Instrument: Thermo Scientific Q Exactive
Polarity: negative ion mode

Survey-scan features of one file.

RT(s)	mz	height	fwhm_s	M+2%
989	148.063	4.1e4	4	-
989	125.072	4.0e4	5	-
989	112.051	3.5e4	4	-
990	140.964	1.0e5	5	-
990	269.212	9.7e4	4	-
990	154.941	7.1e4	5	-
990	271.228	5.0e4	4	-
991	95.010	4.6e4	6	-
992	278.921	4.0e4	140	-
993	140.963	1.1e5	3	-
993	94.951	5.3e4	6	-
993	173.957	5.2e4	15	-
996	120.038	2.3e5	3	-
996	123.036	4.5e4	3	-
997	271.228	4.2e4	4	-
997	141.071	1.1e5	13	-
997	97.000	8.9e4	13	-
997	155.063	8.0e4	10	-
999	94.951	5.4e4	6	-
999	96.960	2.5e5	2	-
999	96.939	8.2e4	19	-
1002	94.030	3.1e5	2	-
1002	123.057	2.9e5	2	-
1002	135.045	2.4e5	2	-
1002	130.061	2.2e5	3	-
1002	391.021	2.0e5	2	-
1002	151.061	1.4e5	19	-
1002	165.078	1.4e5	2	-
1002	111.057	1.3e5	2	-
1002	108.046	1.2e5	2	-
1002	137.072	1.2e5	2	-
1002	132.057	9.6e4	2	-
1002	138.067	9.0e4	2	-
1002	125.036	8.0e4	4	-
1002	151.051	7.6e4	4	-
1002	165.067	7.6e4	3	-
1002	154.940	7.2e4	4	-
1002	99.047	6.5e4	2	-
1002	153.067	6.2e4	3	-
1002	150.067	5.6e4	5	-
